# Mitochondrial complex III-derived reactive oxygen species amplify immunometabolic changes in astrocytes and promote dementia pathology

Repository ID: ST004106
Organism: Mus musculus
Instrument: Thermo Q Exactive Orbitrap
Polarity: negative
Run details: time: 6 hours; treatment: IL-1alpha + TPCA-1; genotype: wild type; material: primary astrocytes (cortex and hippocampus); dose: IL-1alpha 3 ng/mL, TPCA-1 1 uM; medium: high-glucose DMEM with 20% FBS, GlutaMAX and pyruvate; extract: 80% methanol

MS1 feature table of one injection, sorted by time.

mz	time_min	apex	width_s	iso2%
89.026	12.83	2.8e4	12	-
608.837	12.85	1.6e5	27	-
103.004	12.85	1.2e5	15	-
632.781	12.85	8.9e4	22	-
170.997	12.85	5.6e4	27	-
480.981	12.85	5.5e4	10	-
414.885	12.85	4.7e4	24	-
168.030	12.85	4.7e4	24	-
154.975	12.85	3.9e4	20	-
134.036	12.85	3.9e4	16	-
133.040	12.85	3.3e4	16	-
119.054	12.85	2.9e4	14	-
110.036	12.85	2.8e4	30	-
135.045	12.88	3.1e5	282	-
135.945	12.88	2.9e5	37	-
94.990	12.88	8.8e4	84	-
538.818	12.88	6.1e4	15	-
100.040	12.88	5.2e4	17	-
114.936	12.88	4.7e4	22	-
197.012	12.88	4.1e4	9	-
116.983	12.88	3.8e4	16	-
126.028	12.88	3.0e4	17	-
114.056	12.90	7.2e4	310	-
268.988	12.90	5.9e4	10	-
526.832	12.90	4.4e4	21	-
826.763	12.90	3.9e4	9	-
256.236	12.90	3.1e4	15	-
92.025	12.90	3.0e4	10	-
141.056	12.90	2.5e4	22	-
534.804	12.92	1.8e5	31	-
127.004	12.92	7.6e4	15	-
828.736	12.92	3.5e4	11	-
139.040	12.92	3.1e4	52	-
289.033	12.94	3.9e5	17	13
510.861	12.94	3.2e5	26	-
425.080	12.94	2.2e5	14	-
387.010	12.94	2.0e5	16	-
136.040	12.94	6.9e4	298	-
94.972	12.94	5.4e4	35	-
654.762	12.94	4.5e4	9	-
